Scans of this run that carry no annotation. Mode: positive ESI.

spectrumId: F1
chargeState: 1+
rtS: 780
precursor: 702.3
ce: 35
mass: [326.3, 335.4, 355.2, 384.4, 419.6, 440.9, 444.2, 503.3, 510.1, 522.0, 540.0, 683.5]
rel: [15, 82, 32, 18, 19, 55, 17, 38, 22, 13, 100, 41]

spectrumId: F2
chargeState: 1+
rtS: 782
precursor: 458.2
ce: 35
mass: [133.9, 180.1, 277.1, 277.8, 296.1, 319.1, 422.3, 440.1]
rel: [5, 2, 1, 6, 100, 2, 8, 34]

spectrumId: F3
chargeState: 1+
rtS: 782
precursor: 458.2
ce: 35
mass: [135.1, 177.0, 205.0, 226.1, 261.2, 264.9, 272.1, 278.1, 279.2, 280.1, 296.0, 297.1, 309.4, 339.3, 371.5, 423.1, 424.2, 429.3, 433.0, 440.2, 441.2, 442.5]
rel: [3, 5, 9, 3, 4, 3, 3, 4, 12, 6, 31, 100, 20, 2, 4, 12, 3, 4, 3, 9, 73, 5]

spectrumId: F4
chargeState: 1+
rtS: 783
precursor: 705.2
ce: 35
mass: [362.3, 363.1, 381.1, 525.2, 533.1, 533.7, 543.2]
rel: [4, 6, 11, 26, 11, 5, 100]

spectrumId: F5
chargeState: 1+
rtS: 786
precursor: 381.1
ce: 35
mass: [201.0, 219.0, 308.3, 327.3, 335.3, 344.4, 345.5, 362.4, 363.3, 371.0, 371.9]
rel: [91, 100, 2, 2, 2, 5, 2, 3, 4, 6, 7]

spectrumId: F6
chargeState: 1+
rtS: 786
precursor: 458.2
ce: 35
mass: [177.1, 214.7, 218.8, 220.1, 260.1, 278.2, 279.1, 279.9, 285.2, 287.5, 296.2, 297.1, 297.7, 309.3, 325.1, 358.3, 368.2, 405.2, 423.1, 440.1, 441.2, 450.3]
rel: [3, 2, 1, 2, 3, 3, 6, 10, 2, 2, 99, 100, 2, 5, 5, 1, 1, 5, 25, 28, 39, 2]

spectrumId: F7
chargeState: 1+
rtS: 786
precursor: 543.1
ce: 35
mass: [219.1, 363.1, 381.1]
rel: [2, 23, 100]

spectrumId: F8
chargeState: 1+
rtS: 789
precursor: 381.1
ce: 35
mass: [200.9, 219.0, 279.4, 322.1, 327.1, 345.5, 361.9, 372.4]
rel: [100, 98, 1, 1, 2, 2, 4, 6]

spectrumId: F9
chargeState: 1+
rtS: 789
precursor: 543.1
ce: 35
mass: [363.1, 370.5, 371.3, 381.1]
rel: [25, 1, 2, 100]

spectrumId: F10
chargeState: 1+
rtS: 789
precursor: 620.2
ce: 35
mass: [223.1, 241.6, 252.3, 253.1, 259.9, 270.9, 278.0, 288.8, 296.1, 314.7, 324.9, 338.6, 342.9, 439.2, 440.0, 456.9, 458.0, 486.5, 504.7, 560.3, 584.1, 602.1]
rel: [2, 2, 3, 1, 1, 6, 30, 8, 25, 1, 31, 2, 6, 3, 11, 2, 100, 4, 5, 2, 3, 64]

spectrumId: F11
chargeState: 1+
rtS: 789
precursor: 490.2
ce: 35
mass: [147.9, 289.0, 309.9, 324.8, 327.8, 471.3, 472.1, 473.4]
rel: [100, 2, 5, 3, 8, 2, 1, 1]

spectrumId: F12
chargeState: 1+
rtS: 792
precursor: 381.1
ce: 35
mass: [158.9, 201.0, 217.7, 219.0, 266.0, 297.0, 308.3, 345.1, 346.0, 362.4, 363.1]
rel: [1, 93, 1, 100, 3, 1, 4, 4, 1, 3, 3]

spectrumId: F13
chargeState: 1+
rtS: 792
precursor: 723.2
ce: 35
mass: [218.4, 219.2, 295.1, 324.7, 348.3, 380.4, 381.1, 398.5, 400.3, 438.0, 440.3, 441.0, 471.2, 534.0, 541.9, 543.2, 555.1, 560.2, 561.3, 575.2, 589.0, 704.9]
rel: [47, 100, 12, 14, 15, 7, 7, 7, 6, 7, 4, 5, 5, 9, 18, 6, 6, 24, 5, 24, 12, 44]

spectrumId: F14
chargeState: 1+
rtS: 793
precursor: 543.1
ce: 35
mass: [219.0, 363.1, 370.8, 381.2]
rel: [1, 21, 4, 100]

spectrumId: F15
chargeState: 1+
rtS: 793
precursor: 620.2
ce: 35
mass: [213.9, 224.2, 228.2, 242.0, 260.2, 271.1, 278.1, 289.0, 295.4, 296.0, 307.3, 324.8, 342.8, 404.2, 427.3, 440.0, 457.0, 458.1, 486.9, 574.5, 591.4, 602.1]
rel: [2, 4, 3, 8, 5, 6, 55, 12, 4, 8, 2, 19, 6, 3, 5, 42, 6, 100, 5, 3, 3, 82]

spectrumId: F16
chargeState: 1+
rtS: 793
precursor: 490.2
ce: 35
mass: [146.9, 147.9, 153.1, 268.2, 285.9, 287.1, 309.8, 311.3, 314.1, 325.2, 327.7, 342.6, 343.4, 358.1, 412.0, 440.0, 458.5, 472.3, 473.3]
rel: [3, 100, 1, 2, 1, 1, 11, 1, 1, 4, 5, 2, 1, 1, 2, 1, 2, 5, 4]

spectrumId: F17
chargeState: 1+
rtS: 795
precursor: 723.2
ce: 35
mass: [219.0, 277.1, 324.8, 343.0, 348.2, 349.3, 381.2, 404.3, 418.0, 440.5, 441.2, 445.2, 457.0, 470.2, 500.1, 560.2, 561.0, 633.2, 639.4, 668.0, 704.1, 705.1]
rel: [31, 21, 39, 11, 15, 19, 53, 8, 49, 12, 25, 11, 7, 14, 41, 27, 46, 12, 7, 20, 50, 100]

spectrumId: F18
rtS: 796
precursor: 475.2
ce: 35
mass: [142.2, 216.9, 239.1, 240.1, 244.0, 257.3, 258.3, 275.4, 290.3, 299.1, 311.1, 329.4, 342.0, 345.9, 347.1, 360.5, 397.3, 426.8, 431.3, 440.3, 457.2, 458.4]
rel: [13, 13, 20, 31, 12, 30, 16, 90, 12, 14, 31, 78, 8, 19, 14, 30, 43, 38, 35, 27, 77, 100]

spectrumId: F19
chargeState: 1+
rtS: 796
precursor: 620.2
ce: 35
mass: [231.1, 241.0, 242.1, 278.1, 279.1, 289.1, 296.0, 324.7, 342.9, 391.7, 404.3, 422.1, 440.0, 458.2, 500.1, 547.5, 558.4, 572.4, 584.0, 584.6, 590.0, 602.0]
rel: [2, 2, 3, 37, 4, 3, 40, 7, 2, 2, 5, 4, 93, 62, 2, 2, 2, 4, 7, 4, 2, 100]

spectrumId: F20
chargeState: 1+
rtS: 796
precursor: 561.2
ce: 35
mass: [197.9, 201.1, 216.1, 219.0, 244.2, 275.2, 287.0, 292.9, 340.4, 348.0, 349.3, 358.5, 361.6, 367.3, 397.1, 399.2, 411.3, 463.1, 525.1, 542.3, 543.3, 544.2]
rel: [4, 16, 8, 100, 4, 5, 3, 3, 11, 6, 5, 5, 6, 4, 3, 4, 4, 4, 4, 13, 22, 5]

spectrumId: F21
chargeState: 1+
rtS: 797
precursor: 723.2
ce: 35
mass: [249.1, 272.8, 277.0, 381.2, 390.1, 418.6, 435.1, 441.0, 500.7, 523.3, 528.2, 542.8, 559.7, 588.8, 602.1, 618.8, 625.1, 633.5, 686.2, 686.9, 704.1, 705.1]
rel: [17, 21, 14, 11, 9, 16, 30, 35, 9, 9, 16, 9, 18, 31, 41, 13, 15, 16, 14, 12, 100, 99]

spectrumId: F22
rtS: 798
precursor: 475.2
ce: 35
mass: [199.9, 227.1, 228.8, 240.1, 240.9, 244.1, 245.1, 258.3, 259.5, 275.3, 276.0, 290.2, 293.3, 311.0, 329.2, 342.3, 388.0, 439.5, 456.7, 457.4, 458.3, 466.0]
rel: [11, 16, 12, 18, 43, 100, 32, 15, 11, 13, 16, 14, 13, 15, 18, 15, 15, 8, 13, 11, 32, 19]

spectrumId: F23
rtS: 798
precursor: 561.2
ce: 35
mass: [198.1, 201.2, 216.0, 217.8, 219.1, 257.3, 310.3, 340.2, 348.0, 349.0, 358.0, 380.9, 386.6, 390.2, 398.9, 400.0, 414.0, 463.0, 525.3, 542.3, 543.3, 544.4]
rel: [4, 17, 2, 3, 100, 3, 10, 13, 5, 3, 2, 6, 2, 3, 7, 3, 4, 13, 3, 14, 48, 10]

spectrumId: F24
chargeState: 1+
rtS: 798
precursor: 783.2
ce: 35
mass: [323.8, 324.6, 439.9, 441.0, 588.6, 620.2, 662.5, 701.2, 755.6, 765.0]
rel: [17, 11, 13, 10, 10, 43, 24, 100, 16, 42]

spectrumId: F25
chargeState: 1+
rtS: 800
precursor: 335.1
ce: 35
mass: [122.9]
rel: [100]

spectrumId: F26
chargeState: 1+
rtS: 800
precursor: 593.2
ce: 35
mass: [230.9, 248.9, 284.3, 285.0, 308.9, 310.5, 311.2, 328.7, 329.3, 350.8, 396.9, 405.0, 413.1, 431.1, 440.3, 441.0, 442.2, 443.0, 460.7, 495.0, 519.9, 574.9]
rel: [7, 20, 11, 100, 24, 7, 25, 18, 13, 7, 9, 21, 47, 60, 8, 28, 8, 30, 99, 83, 7, 37]

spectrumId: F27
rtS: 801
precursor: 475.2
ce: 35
mass: [175.1, 209.1, 228.4, 241.1, 244.3, 245.3, 257.8, 258.9, 275.3, 276.4, 312.0, 328.4, 329.3, 353.6, 354.8, 360.3, 373.1, 428.6, 440.1, 457.2, 458.4, 466.4]
rel: [8, 8, 12, 10, 40, 27, 16, 19, 12, 20, 10, 19, 15, 17, 17, 100, 26, 9, 9, 100, 17, 25]

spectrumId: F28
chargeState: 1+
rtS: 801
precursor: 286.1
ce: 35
mass: [123.8, 250.9, 277.0]
rel: [100, 1, 1]

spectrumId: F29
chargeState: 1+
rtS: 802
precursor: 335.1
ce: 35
mass: [122.9, 219.0, 317.1]
rel: [100, 1, 2]

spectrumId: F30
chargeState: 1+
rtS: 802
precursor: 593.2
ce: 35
mass: [249.3, 284.9, 308.9, 310.9, 328.9, 362.7, 371.1, 397.0, 404.3, 413.0, 416.6, 430.2, 431.0, 440.6, 441.3, 443.1, 460.8, 461.6, 495.0, 557.1, 574.7, 575.6]
rel: [13, 99, 27, 25, 19, 8, 7, 14, 8, 60, 7, 9, 47, 14, 7, 21, 100, 7, 96, 9, 24, 10]

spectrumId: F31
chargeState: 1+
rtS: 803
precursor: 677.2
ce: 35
mass: [213.3, 283.4, 335.0, 476.3, 477.8, 484.3, 485.3, 497.2, 506.1, 514.8, 518.3, 520.0, 527.5, 530.4, 569.2, 572.5, 599.1, 602.2, 617.7, 622.5, 658.5, 659.6]
rel: [16, 24, 100, 14, 8, 24, 15, 39, 54, 11, 23, 30, 12, 37, 10, 21, 9, 11, 81, 13, 31, 27]

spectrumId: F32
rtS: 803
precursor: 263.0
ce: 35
mass: [87.9, 115.9, 129.0, 130.0, 133.9, 147.0, 148.0, 185.1, 199.0, 200.9, 203.0, 209.2, 217.0, 226.9, 228.0, 235.2, 244.4, 245.1, 246.1, 254.2, 254.9, 256.1]
rel: [5, 3, 4, 10, 50, 10, 5, 9, 2, 12, 8, 2, 8, 30, 16, 1, 8, 100, 7, 3, 1, 2]

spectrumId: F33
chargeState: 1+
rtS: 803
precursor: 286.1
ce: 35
mass: [123.9, 277.1]
rel: [100, 2]

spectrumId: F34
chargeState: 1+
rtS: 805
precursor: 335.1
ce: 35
mass: [122.9, 317.1]
rel: [100, 2]

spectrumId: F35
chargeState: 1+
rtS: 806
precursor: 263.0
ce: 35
mass: [83.9, 87.9, 115.9, 129.0, 130.0, 133.9, 146.9, 147.9, 157.1, 164.9, 176.2, 185.0, 199.1, 201.0, 203.0, 216.9, 226.9, 228.1, 244.3, 245.1, 246.1, 256.2]
rel: [3, 2, 5, 6, 10, 56, 23, 4, 2, 3, 2, 6, 5, 15, 10, 12, 34, 6, 15, 100, 7, 2]

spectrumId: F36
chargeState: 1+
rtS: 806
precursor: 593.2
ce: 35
mass: [231.0, 277.0, 284.8, 308.8, 310.4, 311.1, 323.0, 328.7, 369.0, 370.8, 396.8, 404.6, 413.0, 416.6, 431.0, 440.6, 443.0, 460.9, 495.0, 564.6, 574.9, 575.6]
rel: [13, 14, 86, 12, 17, 16, 10, 18, 11, 8, 19, 13, 37, 10, 86, 21, 29, 100, 99, 8, 35, 8]

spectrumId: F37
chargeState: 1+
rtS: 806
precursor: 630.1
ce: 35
mass: [331.9, 348.1, 364.3, 394.1, 438.0, 585.6, 611.8]
rel: [1, 3, 1, 100, 74, 1, 2]

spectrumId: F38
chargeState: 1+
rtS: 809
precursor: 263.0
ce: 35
mass: [83.9, 115.9, 128.9, 130.0, 132.9, 133.9, 147.1, 148.0, 164.9, 185.0, 199.2, 200.9, 203.2, 209.1, 217.1, 227.0, 227.9, 230.9, 244.4, 245.0, 246.0, 254.0]
rel: [13, 8, 15, 31, 5, 50, 81, 6, 7, 9, 8, 15, 8, 32, 6, 54, 25, 4, 22, 100, 8, 4]

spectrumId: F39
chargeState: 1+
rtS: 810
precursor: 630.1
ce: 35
mass: [348.1, 363.9, 394.0, 437.4, 438.0, 585.5, 611.8]
rel: [3, 1, 100, 4, 63, 2, 2]

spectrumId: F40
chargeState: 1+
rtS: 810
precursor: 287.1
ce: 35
mass: [123.9, 125.0, 149.9, 168.0, 169.1, 186.0, 197.0, 223.2, 241.1, 269.1, 278.1]
rel: [2, 1, 1, 14, 4, 100, 18, 2, 7, 6, 1]

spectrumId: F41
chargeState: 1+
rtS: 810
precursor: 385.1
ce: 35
mass: [137.9, 147.0, 156.1, 157.1, 167.9, 186.0, 187.0, 193.0, 204.0, 205.0, 222.8, 256.2, 288.8, 295.0, 305.2, 336.7, 348.2, 349.0, 366.1, 367.2, 368.2, 376.0]
rel: [6, 9, 6, 5, 7, 4, 6, 100, 40, 54, 5, 4, 7, 7, 4, 6, 3, 10, 23, 100, 5, 21]

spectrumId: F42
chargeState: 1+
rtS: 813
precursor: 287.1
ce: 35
mass: [124.0, 142.1, 168.0, 169.0, 186.0, 197.0, 223.0, 241.1, 269.1, 278.2]
rel: [2, 1, 14, 4, 100, 17, 3, 6, 7, 2]

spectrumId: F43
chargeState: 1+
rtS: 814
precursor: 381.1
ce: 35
mass: [175.2, 201.0, 209.2, 218.8, 235.0, 266.0, 275.1, 290.8, 296.6, 297.2, 309.1, 310.3, 321.0, 323.8, 327.1, 344.2, 345.1, 346.1, 362.3, 363.2, 364.2, 371.6]
rel: [4, 37, 7, 25, 5, 8, 4, 4, 7, 23, 6, 5, 11, 4, 10, 6, 65, 14, 27, 100, 12, 8]

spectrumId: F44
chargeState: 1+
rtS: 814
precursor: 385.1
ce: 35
mass: [138.0, 139.0, 147.0, 156.0, 156.8, 167.9, 168.9, 187.0, 193.0, 203.9, 205.1, 222.9, 229.1, 272.0, 347.0, 348.6, 349.5, 366.4, 367.1, 368.3, 372.9, 375.7]
rel: [11, 13, 8, 9, 10, 8, 6, 12, 65, 64, 85, 14, 7, 9, 6, 6, 6, 46, 100, 6, 12, 23]

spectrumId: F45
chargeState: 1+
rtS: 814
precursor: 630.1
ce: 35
mass: [340.0, 348.1, 364.1, 394.0, 423.1, 438.0, 463.1, 585.6, 611.9]
rel: [1, 3, 1, 100, 1, 75, 1, 3, 2]

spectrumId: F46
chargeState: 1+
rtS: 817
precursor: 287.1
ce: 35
mass: [123.9, 142.0, 149.9, 168.0, 169.0, 186.0, 197.0, 223.0, 241.1, 269.1, 278.2]
rel: [1, 1, 1, 14, 5, 100, 17, 3, 7, 7, 4]

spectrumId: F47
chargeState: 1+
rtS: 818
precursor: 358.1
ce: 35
mass: [132.1, 133.9, 141.9, 197.0, 199.0, 226.2, 227.1, 229.0, 237.1, 238.1, 244.5, 245.2, 260.2, 261.2, 271.2, 295.1, 312.3, 314.9, 336.1, 339.3, 340.2, 348.8]
rel: [2, 100, 2, 2, 2, 2, 9, 2, 3, 4, 3, 14, 2, 2, 1, 2, 9, 2, 2, 5, 10, 8]

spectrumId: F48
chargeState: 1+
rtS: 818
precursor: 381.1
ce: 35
mass: [200.9, 209.2, 218.9, 235.1, 260.9, 266.1, 290.9, 297.1, 303.3, 321.0, 326.2, 327.0, 345.0, 346.2, 349.0, 353.1, 362.3, 363.1, 364.2, 368.4, 371.4, 372.6]
rel: [36, 16, 42, 14, 8, 16, 14, 25, 9, 19, 9, 19, 100, 10, 12, 11, 41, 95, 18, 7, 30, 7]

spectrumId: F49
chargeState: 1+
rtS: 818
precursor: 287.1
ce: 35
mass: [123.9, 125.0, 143.1, 151.0, 168.0, 169.0, 170.0, 185.9, 187.0, 196.9, 198.0, 223.3, 224.1, 241.0, 242.1, 252.0, 270.1, 278.6, 279.3]
rel: [2, 1, 1, 1, 6, 17, 5, 53, 100, 8, 21, 1, 4, 1, 9, 1, 11, 2, 4]

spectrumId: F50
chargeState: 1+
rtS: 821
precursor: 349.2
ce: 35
mass: [112.0, 128.9, 175.0, 331.1, 339.9]
rel: [3, 1, 100, 3, 2]

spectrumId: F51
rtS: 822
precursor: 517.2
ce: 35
mass: [171.1, 220.2, 271.2, 287.1, 312.6, 314.1, 341.0, 359.4, 360.2, 371.3, 373.2, 381.2, 388.4, 389.4, 430.8, 441.4, 464.3, 473.1, 499.4, 500.4, 505.8, 508.3]
rel: [10, 11, 21, 16, 20, 9, 12, 10, 13, 15, 13, 17, 15, 12, 21, 23, 15, 13, 88, 100, 12, 23]

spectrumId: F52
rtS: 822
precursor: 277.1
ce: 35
mass: [156.0, 188.0, 235.2, 259.1]
rel: [2, 3, 1, 100]

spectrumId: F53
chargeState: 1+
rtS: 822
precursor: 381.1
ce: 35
mass: [201.0, 219.1, 227.1, 235.1, 248.2, 266.2, 275.7, 290.9, 292.4, 297.3, 308.3, 316.0, 320.8, 331.2, 336.4, 345.1, 348.9, 363.0, 364.3, 368.8, 371.5, 372.4]
rel: [14, 17, 6, 5, 4, 17, 4, 11, 5, 10, 7, 6, 21, 4, 8, 31, 14, 100, 14, 10, 37, 17]

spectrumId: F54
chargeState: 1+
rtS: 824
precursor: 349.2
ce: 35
mass: [112.0, 128.9, 175.0]
rel: [3, 2, 100]

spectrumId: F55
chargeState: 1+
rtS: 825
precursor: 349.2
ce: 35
mass: [112.0, 112.9, 129.1, 130.1, 146.8, 148.0, 156.8, 174.9, 176.0, 203.0, 204.1, 217.0, 229.2, 260.0, 278.1, 300.8, 306.4, 314.1, 322.1, 332.0, 341.2, 341.9]
rel: [3, 3, 7, 8, 5, 20, 2, 97, 100, 8, 2, 19, 2, 2, 3, 2, 3, 6, 2, 29, 7, 7]

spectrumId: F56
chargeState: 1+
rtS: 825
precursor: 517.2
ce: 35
mass: [226.0, 227.1, 242.0, 257.2, 261.1, 313.1, 331.2, 334.6, 341.9, 353.2, 356.6, 370.3, 371.2, 384.3, 386.5, 387.8, 389.4, 402.4, 455.4, 486.3, 499.3, 500.2]
rel: [7, 7, 19, 6, 7, 7, 30, 7, 8, 10, 13, 7, 17, 10, 6, 6, 24, 37, 6, 13, 100, 39]

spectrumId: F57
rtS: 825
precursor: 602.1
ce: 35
mass: [428.0, 584.3]
rel: [100, 1]

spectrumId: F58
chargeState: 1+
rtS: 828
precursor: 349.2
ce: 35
mass: [111.9, 128.9, 175.0]
rel: [3, 2, 100]

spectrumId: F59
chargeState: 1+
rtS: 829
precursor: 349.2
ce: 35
mass: [111.9, 129.1, 130.1, 146.9, 148.0, 175.0, 176.0, 203.0, 204.1, 216.9, 290.0, 291.5, 306.1, 314.1, 315.1, 319.8, 332.0, 333.2, 341.0, 341.8, 343.4, 344.2]
rel: [3, 6, 8, 14, 35, 100, 78, 10, 2, 14, 3, 3, 5, 5, 2, 3, 32, 3, 8, 15, 4, 3]

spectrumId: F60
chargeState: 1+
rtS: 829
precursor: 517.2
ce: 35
mass: [185.2, 224.2, 226.5, 240.3, 242.1, 257.3, 258.1, 260.2, 270.2, 331.3, 343.1, 353.3, 370.3, 371.3, 373.3, 389.3, 402.4, 473.2, 481.2, 481.9, 499.4, 500.4]
rel: [4, 4, 5, 5, 4, 8, 6, 4, 5, 18, 5, 9, 8, 25, 5, 28, 28, 4, 12, 7, 100, 21]

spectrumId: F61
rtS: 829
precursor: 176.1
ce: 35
mass: [69.9, 70.8, 111.8, 113.0, 116.0, 117.0, 129.0, 129.9, 140.2, 140.9, 158.0, 159.1]
rel: [2, 2, 25, 100, 3, 2, 16, 76, 2, 2, 31, 3]

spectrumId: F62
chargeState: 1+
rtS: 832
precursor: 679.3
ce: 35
mass: [325.2, 383.4, 384.1, 397.2, 426.9, 476.3, 499.0, 508.2, 516.5, 517.1, 529.0, 543.1, 546.9, 563.3, 607.3, 625.4, 643.2, 644.3, 660.7, 661.4, 662.3, 670.0]
rel: [51, 32, 15, 21, 15, 15, 20, 32, 16, 19, 29, 72, 27, 23, 29, 34, 15, 22, 79, 100, 38, 16]

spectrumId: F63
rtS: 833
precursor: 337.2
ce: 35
mass: [191.1, 233.1, 253.1, 301.0, 319.1]
rel: [2, 1, 3, 3, 100]

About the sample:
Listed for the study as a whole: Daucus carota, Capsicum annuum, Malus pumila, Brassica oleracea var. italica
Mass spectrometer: LTQ-FT (Thermo Fisher Scientific)
Sample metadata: isolate: KDRI2022_SE62_KP009; organism: Capsicum annuum; tissue: fruit
Study: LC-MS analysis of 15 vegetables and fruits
